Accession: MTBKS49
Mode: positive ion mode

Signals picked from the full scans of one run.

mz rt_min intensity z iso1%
902.703 0.75 5.4e1 - -
900.703 0.75 5.4e1 - -
905.698 0.75 5.3e1 - -
891.708 0.75 4.6e1 - -
696.762 0.76 8.2e1 - -
129.138 0.77 5.8e1 - -
922.601 0.79 1.1e2 - -
996.536 0.81 7.6e1 - -
1221.455 0.81 6.4e1 - -
855.639 0.82 6.5e1 - -
592.719 0.83 1.3e2 - -
628.682 0.83 1.3e2 - -
693.667 0.83 1.1e2 - -
729.638 0.83 9.8e1 - -
830.594 0.83 9.0e1 - -
279.040 0.83 8.4e1 - -
185.027 0.84 8.8e1 - -
101.948 0.84 7.9e1 - -
754.657 0.84 6.4e1 - -
547.709 0.84 3.5e1 - -
120.063 0.85 1.2e2 - -
104.353 0.85 9.0e1 - -
829.660 0.85 6.7e1 - -
313.786 0.85 4.2e1 - -
102.052 0.85 9.6e1 - -
382.957 0.85 8.7e1 - -
483.900 0.85 5.9e1 - -
409.879 0.85 4.1e1 - -
203.049 0.85 4.0e1 - -
282.006 0.86 5.4e1 - -
176.097 0.86 4.1e1 - -
822.717 0.87 3.5e1 - -
106.048 0.88 3.1e1 - -
223.062 0.89 3.1e1 - -
293.056 0.90 6.6e1 - -
138.052 0.90 3.0e1 - -
545.005 0.91 9.7e1 - -
645.956 0.91 8.0e1 - -
466.038 0.91 7.2e1 - -
265.011 0.91 6.2e1 - -
131.049 0.91 4.1e1 - -
614.911 0.91 1.3e2 - -
444.051 0.91 8.8e1 - -
501.942 0.91 7.8e1 - -
462.172 0.91 4.7e1 - -
497.980 0.92 1.0e2 - -
134.043 0.92 5.9e1 - -
527.135 0.92 5.8e1 - -
988.951 0.92 5.2e1 - -
427.067 0.92 5.2e1 - -
517.958 0.93 6.8e1 - -
527.978 0.93 6.3e1 - -
939.004 0.93 4.0e1 - -
244.084 0.93 3.6e1 - -
127.035 0.93 3.1e1 - -
783.080 0.94 1.3e2 - -
515.082 0.94 9.1e1 - -
279.043 0.94 3.4e1 - -
149.928 0.95 3.2e1 - -
179.045 0.96 6.9e1 - -
499.101 0.96 6.3e1 - -
685.136 0.96 4.1e1 - -
348.999 0.96 3.7e1 - -
233.051 0.96 3.4e1 - -
141.015 0.96 1.2e2 - -
277.024 0.96 1.1e2 - -
463.021 0.96 5.8e1 - -
610.011 0.96 5.7e1 - -
182.026 0.96 5.7e1 - -
623.054 0.96 3.3e1 - -
141.013 0.97 1.2e2 - -
745.122 0.97 1.1e2 - -
359.092 0.97 9.6e1 - -
936.996 0.97 8.9e1 1 72
490.164 0.97 8.7e1 - -
337.079 0.97 8.5e1 - -
460.190 0.97 6.9e1 - -
438.042 0.97 6.8e1 - -
244.086 0.97 6.6e1 - -
656.039 0.97 6.1e1 - -
553.103 0.97 5.9e1 - -
833.067 0.97 5.8e1 - -
899.038 0.97 4.8e1 - -
573.071 0.97 4.6e1 - -
915.033 0.97 4.4e1 - -
919.037 0.97 3.8e1 - -
127.036 0.97 3.8e1 - -
504.155 0.97 3.5e1 - -
922.999 0.97 3.1e1 - -
1374.013 0.97 3.0e1 - -
482.096 0.98 1.3e2 - -
954.964 0.98 1.3e2 - -
952.979 0.98 1.0e2 - -
966.972 0.98 9.0e1 - -
951.978 0.98 8.6e1 - -
956.944 0.98 8.6e1 - -
332.125 0.98 8.1e1 - -
557.101 0.98 8.1e1 - -
971.978 0.98 8.0e1 - -
348.056 0.98 7.5e1 - -
664.104 0.98 7.4e1 - -
840.068 0.98 7.4e1 - -
931.012 0.98 7.1e1 - -
652.214 0.98 6.9e1 - -
380.068 0.98 6.6e1 - -
933.001 0.98 6.5e1 - -
980.143 0.98 6.4e1 1 40
652.019 0.98 4.7e1 - -
340.075 0.98 4.3e1 - -
638.017 0.98 4.2e1 - -
784.085 0.98 3.8e1 - -
128.050 0.98 3.8e1 - -
919.012 0.98 3.5e1 - -
145.046 0.98 3.0e1 - -
834.070 0.99 1.3e2 1 54
146.060 0.99 1.3e2 - -
935.005 0.99 1.1e2 - -
913.028 0.99 8.7e1 - -
668.008 0.99 7.0e1 - -
198.034 0.99 6.9e1 - -
822.070 0.99 5.7e1 - -
652.030 0.99 5.6e1 - -
184.016 0.99 5.6e1 - -
674.018 0.99 5.4e1 - -
594.055 0.99 5.1e1 - -
132.045 0.99 4.7e1 - -
410.059 0.99 4.4e1 - -
330.110 0.99 4.2e1 - -
627.995 0.99 3.9e1 - -
498.980 0.99 3.7e1 - -
447.982 0.99 3.0e1 - -
491.962 1.00 1.3e2 - -
591.062 1.00 6.6e1 - -
464.016 1.00 5.6e1 - -
479.014 1.00 5.2e1 - -
178.034 1.00 4.8e1 - -
184.070 1.00 4.5e1 - -
463.035 1.00 4.2e1 - -
535.049 1.00 4.2e1 - -
411.007 1.00 4.1e1 - -
676.008 1.00 4.0e1 - -
147.930 1.00 3.6e1 - -
467.966 1.00 3.6e1 - -
496.977 1.01 6.2e1 - -
231.974 1.01 5.9e1 - -
533.050 1.02 7.8e1 - -
364.987 1.02 3.2e1 - -
531.055 1.02 3.2e1 - -
129.015 1.03 5.4e1 - -
178.032 1.03 4.1e1 - -
306.988 1.03 3.9e1 - -
160.945 1.04 4.9e1 - -
201.967 1.06 7.3e1 - -
382.966 1.06 7.1e1 - -
289.973 1.07 6.3e1 - -
203.962 1.07 3.9e1 - -
215.006 1.07 3.5e1 - -
227.975 1.07 3.3e1 - -
147.073 1.07 5.0e1 - -
384.958 1.07 4.8e1 - -
291.966 1.07 3.5e1 - -
149.017 1.07 3.2e1 - -
147.934 1.08 4.4e1 - -
142.987 1.10 4.5e1 - -
139.985 1.11 5.7e1 - -
378.842 1.11 3.1e1 - -
172.972 1.12 1.1e2 - -
157.009 1.12 3.2e1 - -
142.958 1.13 3.4e1 - -
306.985 1.15 7.9e1 - -
201.963 1.15 5.8e1 - -
131.031 1.15 3.1e1 - -
140.995 1.16 1.2e2 - -
187.976 1.16 5.9e1 - -
449.843 1.16 4.6e1 - -
158.958 1.16 4.1e1 - -
321.954 1.17 7.4e1 - -
291.011 1.17 6.7e1 - -
169.973 1.17 5.9e1 - -
335.966 1.17 3.2e1 - -
277.966 1.18 1.1e2 - -
364.966 1.18 7.7e1 - -
250.961 1.18 7.1e1 - -
185.968 1.18 5.8e1 - -
450.839 1.18 5.6e1 - -
202.999 1.18 4.7e1 - -
328.952 1.18 4.6e1 - -
190.948 1.18 4.6e1 - -
317.962 1.18 4.1e1 - -
175.013 1.18 3.3e1 - -
298.078 1.18 3.2e1 - -
238.946 1.20 6.7e1 - -
377.850 1.20 3.9e1 - -
223.064 1.20 3.4e1 - -
336.961 1.20 3.1e1 - -
382.834 1.21 3.2e1 - -
312.976 1.22 3.1e1 - -
280.957 1.23 3.3e1 - -
366.968 1.24 1.3e2 - -
281.044 1.24 6.9e1 - -
